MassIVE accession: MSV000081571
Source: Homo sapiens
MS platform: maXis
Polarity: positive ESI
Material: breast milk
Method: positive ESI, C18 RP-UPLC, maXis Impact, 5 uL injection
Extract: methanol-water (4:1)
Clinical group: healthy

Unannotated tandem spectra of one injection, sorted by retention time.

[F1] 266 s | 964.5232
mass: 198.121 | intensity: 285
mass: 226.120 | intensity: 999
mass: 227.119 | intensity: 263
mass: 261.122 | intensity: 341
mass: 328.170 | intensity: 321
mass: 339.204 | intensity: 380
mass: 376.186 | intensity: 362
mass: 507.224 | intensity: 470
mass: 907.008 | intensity: 273
mass: 964.531 | intensity: 498

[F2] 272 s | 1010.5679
mass: 169.135 | intensity: 883
mass: 197.130 | intensity: 766
mass: 205.117 | intensity: 844
mass: 325.187 | intensity: 952
mass: 396.222 | intensity: 999
mass: 426.235 | intensity: 898
mass: 509.311 | intensity: 696
mass: 572.324 | intensity: 665
mass: 622.388 | intensity: 807
mass: 862.478 | intensity: 659

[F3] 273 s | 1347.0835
mass: 325.187 | intensity: 999
mass: 396.226 | intensity: 578
mass: 397.223 | intensity: 227
mass: 509.310 | intensity: 372
mass: 622.395 | intensity: 289
mass: 785.443 | intensity: 200
mass: 862.473 | intensity: 197
mass: 1143.653 | intensity: 197
mass: 1290.385 | intensity: 200
mass: 1347.084 | intensity: 427

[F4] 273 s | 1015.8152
mass: 169.134 | intensity: 943
mass: 183.149 | intensity: 448
mass: 197.128 | intensity: 659
mass: 230.111 | intensity: 445
mass: 325.187 | intensity: 999
mass: 396.223 | intensity: 752
mass: 509.306 | intensity: 504
mass: 572.329 | intensity: 458
mass: 622.394 | intensity: 521
mass: 973.534 | intensity: 513

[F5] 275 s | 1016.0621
mass: 143.116 | intensity: 375
mass: 169.133 | intensity: 724
mass: 183.149 | intensity: 318
mass: 197.129 | intensity: 500
mass: 325.185 | intensity: 999
mass: 396.225 | intensity: 559
mass: 509.308 | intensity: 393
mass: 622.392 | intensity: 325
mass: 862.471 | intensity: 440
mass: 973.534 | intensity: 385

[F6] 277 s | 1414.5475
mass: 183.149 | intensity: 702
mass: 185.164 | intensity: 454
mass: 211.144 | intensity: 658
mass: 213.159 | intensity: 598
mass: 310.213 | intensity: 999
mass: 354.177 | intensity: 383
mass: 423.296 | intensity: 561
mass: 453.245 | intensity: 429
mass: 552.315 | intensity: 341
mass: 1414.548 | intensity: 722

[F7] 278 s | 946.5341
mass: 183.148 | intensity: 999
mass: 185.165 | intensity: 761
mass: 205.118 | intensity: 654
mass: 211.144 | intensity: 667
mass: 213.161 | intensity: 607
mass: 226.120 | intensity: 454
mass: 354.177 | intensity: 975
mass: 453.243 | intensity: 707
mass: 552.312 | intensity: 451
mass: 663.378 | intensity: 423

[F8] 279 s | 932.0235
mass: 183.150 | intensity: 397
mass: 211.145 | intensity: 999
mass: 217.133 | intensity: 397
mass: 226.118 | intensity: 754
mass: 326.207 | intensity: 465
mass: 444.239 | intensity: 402
mass: 484.791 | intensity: 407
mass: 507.220 | intensity: 645
mass: 640.379 | intensity: 876
mass: 932.019 | intensity: 434

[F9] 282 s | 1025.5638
mass: 101.070 | intensity: 135
mass: 183.147 | intensity: 281
mass: 211.145 | intensity: 129
mass: 226.120 | intensity: 657
mass: 323.172 | intensity: 184
mass: 327.161 | intensity: 146
mass: 345.177 | intensity: 999
mass: 346.185 | intensity: 246
mass: 408.262 | intensity: 157
mass: 436.253 | intensity: 172

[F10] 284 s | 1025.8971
mass: 129.100 | intensity: 144
mass: 204.088 | intensity: 134
mass: 211.141 | intensity: 158
mass: 226.117 | intensity: 509
mass: 227.115 | intensity: 211
mass: 231.096 | intensity: 213
mass: 327.161 | intensity: 189
mass: 345.175 | intensity: 999
mass: 354.178 | intensity: 140
mass: 436.257 | intensity: 158

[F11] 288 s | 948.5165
mass: 185.091 | intensity: 320
mass: 211.144 | intensity: 436
mass: 226.118 | intensity: 344
mass: 268.131 | intensity: 868
mass: 286.138 | intensity: 999
mass: 326.209 | intensity: 329
mass: 371.231 | intensity: 378
mass: 381.212 | intensity: 551
mass: 399.224 | intensity: 295
mass: 948.511 | intensity: 298

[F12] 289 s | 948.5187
mass: 183.151 | intensity: 305
mass: 211.146 | intensity: 438
mass: 226.120 | intensity: 230
mass: 245.129 | intensity: 234
mass: 268.131 | intensity: 828
mass: 286.141 | intensity: 999
mass: 371.229 | intensity: 237
mass: 381.216 | intensity: 428
mass: 399.220 | intensity: 323
mass: 507.223 | intensity: 369

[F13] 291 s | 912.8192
mass: 115.089 | intensity: 174
mass: 183.150 | intensity: 324
mass: 211.144 | intensity: 202
mass: 226.119 | intensity: 999
mass: 233.128 | intensity: 169
mass: 280.170 | intensity: 197
mass: 323.169 | intensity: 351
mass: 436.254 | intensity: 247
mass: 598.299 | intensity: 201
mass: 697.364 | intensity: 154

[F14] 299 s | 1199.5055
mass: 183.149 | intensity: 397
mass: 198.123 | intensity: 229
mass: 211.142 | intensity: 275
mass: 226.118 | intensity: 999
mass: 300.164 | intensity: 244
mass: 323.172 | intensity: 274
mass: 436.259 | intensity: 342
mass: 598.295 | intensity: 281
mass: 687.373 | intensity: 253
mass: 687.881 | intensity: 245

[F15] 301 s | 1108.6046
mass: 183.149 | intensity: 299
mass: 198.122 | intensity: 223
mass: 211.145 | intensity: 341
mass: 226.118 | intensity: 999
mass: 323.168 | intensity: 218
mass: 354.178 | intensity: 234
mass: 367.236 | intensity: 191
mass: 436.254 | intensity: 245
mass: 453.246 | intensity: 215
mass: 598.304 | intensity: 234

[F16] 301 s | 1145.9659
mass: 110.072 | intensity: 159
mass: 183.149 | intensity: 657
mass: 204.086 | intensity: 154
mass: 211.143 | intensity: 433
mass: 226.119 | intensity: 999
mass: 226.154 | intensity: 160
mass: 309.155 | intensity: 180
mass: 323.172 | intensity: 268
mass: 436.255 | intensity: 272
mass: 624.373 | intensity: 252

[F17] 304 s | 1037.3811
mass: 183.149 | intensity: 357
mass: 198.124 | intensity: 244
mass: 204.087 | intensity: 172
mass: 211.142 | intensity: 571
mass: 226.119 | intensity: 999
mass: 323.170 | intensity: 192
mass: 354.176 | intensity: 192
mass: 410.234 | intensity: 195
mass: 436.254 | intensity: 301
mass: 453.242 | intensity: 184

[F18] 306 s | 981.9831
mass: 115.085 | intensity: 187
mass: 183.147 | intensity: 399
mass: 211.144 | intensity: 460
mass: 217.132 | intensity: 232
mass: 226.118 | intensity: 999
mass: 242.149 | intensity: 150
mass: 323.170 | intensity: 201
mass: 436.259 | intensity: 259
mass: 453.242 | intensity: 155
mass: 624.368 | intensity: 166

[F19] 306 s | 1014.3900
mass: 183.150 | intensity: 476
mass: 198.120 | intensity: 266
mass: 211.143 | intensity: 551
mass: 226.118 | intensity: 999
mass: 226.151 | intensity: 174
mass: 323.172 | intensity: 236
mass: 436.256 | intensity: 271
mass: 453.249 | intensity: 195
mass: 640.383 | intensity: 221
mass: 697.363 | intensity: 182

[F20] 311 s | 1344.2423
mass: 183.153 | intensity: 467
mass: 197.126 | intensity: 339
mass: 198.125 | intensity: 291
mass: 226.119 | intensity: 999
mass: 268.163 | intensity: 350
mass: 327.163 | intensity: 380
mass: 367.236 | intensity: 301
mass: 436.253 | intensity: 377
mass: 511.286 | intensity: 326
mass: 911.490 | intensity: 425

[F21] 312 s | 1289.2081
mass: 198.123 | intensity: 366
mass: 211.144 | intensity: 441
mass: 226.118 | intensity: 999
mass: 268.164 | intensity: 440
mass: 367.233 | intensity: 365
mass: 410.238 | intensity: 468
mass: 453.245 | intensity: 343
mass: 480.314 | intensity: 408
mass: 566.330 | intensity: 415
mass: 911.495 | intensity: 483

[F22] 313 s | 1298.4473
mass: 183.146 | intensity: 306
mass: 211.144 | intensity: 302
mass: 226.116 | intensity: 999
mass: 227.122 | intensity: 317
mass: 235.111 | intensity: 216
mass: 323.175 | intensity: 411
mass: 354.172 | intensity: 369
mass: 436.259 | intensity: 331
mass: 549.339 | intensity: 250
mass: 566.323 | intensity: 231

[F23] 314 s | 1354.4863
mass: 183.149 | intensity: 366
mass: 211.141 | intensity: 508
mass: 226.119 | intensity: 999
mass: 268.162 | intensity: 382
mass: 367.231 | intensity: 397
mass: 410.239 | intensity: 554
mass: 436.255 | intensity: 501
mass: 453.245 | intensity: 444
mass: 578.294 | intensity: 385
mass: 624.368 | intensity: 365

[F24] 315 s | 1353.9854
mass: 183.149 | intensity: 368
mass: 211.144 | intensity: 329
mass: 226.119 | intensity: 999
mass: 323.171 | intensity: 263
mass: 367.229 | intensity: 354
mass: 410.237 | intensity: 205
mass: 436.252 | intensity: 436
mass: 453.245 | intensity: 355
mass: 473.243 | intensity: 208
mass: 578.296 | intensity: 237

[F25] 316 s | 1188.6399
mass: 183.149 | intensity: 337
mass: 198.123 | intensity: 203
mass: 211.144 | intensity: 449
mass: 226.118 | intensity: 999
mass: 268.165 | intensity: 300
mass: 340.162 | intensity: 191
mass: 367.236 | intensity: 206
mass: 436.250 | intensity: 271
mass: 453.244 | intensity: 322
mass: 566.341 | intensity: 196

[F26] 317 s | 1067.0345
mass: 115.085 | intensity: 150
mass: 183.148 | intensity: 327
mass: 211.145 | intensity: 552
mass: 226.118 | intensity: 999
mass: 308.194 | intensity: 158
mass: 323.174 | intensity: 194
mass: 354.178 | intensity: 235
mass: 436.258 | intensity: 194
mass: 566.330 | intensity: 186
mass: 624.365 | intensity: 175

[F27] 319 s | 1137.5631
mass: 183.148 | intensity: 605
mass: 198.124 | intensity: 364
mass: 211.145 | intensity: 344
mass: 226.117 | intensity: 999
mass: 309.157 | intensity: 303
mass: 323.171 | intensity: 350
mass: 340.159 | intensity: 352
mass: 410.238 | intensity: 350
mass: 436.255 | intensity: 290
mass: 566.323 | intensity: 307

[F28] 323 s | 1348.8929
mass: 183.148 | intensity: 291
mass: 197.126 | intensity: 252
mass: 211.143 | intensity: 355
mass: 226.118 | intensity: 999
mass: 268.165 | intensity: 273
mass: 436.254 | intensity: 446
mass: 480.315 | intensity: 250
mass: 624.379 | intensity: 249
mass: 911.502 | intensity: 409
mass: 912.514 | intensity: 231

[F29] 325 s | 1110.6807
mass: 169.135 | intensity: 229
mass: 183.150 | intensity: 268
mass: 211.144 | intensity: 502
mass: 226.118 | intensity: 999
mass: 268.164 | intensity: 246
mass: 323.172 | intensity: 297
mass: 354.177 | intensity: 248
mass: 436.253 | intensity: 251
mass: 453.246 | intensity: 379
mass: 624.368 | intensity: 311

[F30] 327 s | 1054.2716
mass: 110.071 | intensity: 262
mass: 183.147 | intensity: 321
mass: 198.124 | intensity: 422
mass: 211.143 | intensity: 345
mass: 226.117 | intensity: 999
mass: 227.122 | intensity: 214
mass: 323.174 | intensity: 337
mass: 327.168 | intensity: 222
mass: 354.181 | intensity: 266
mass: 624.369 | intensity: 354
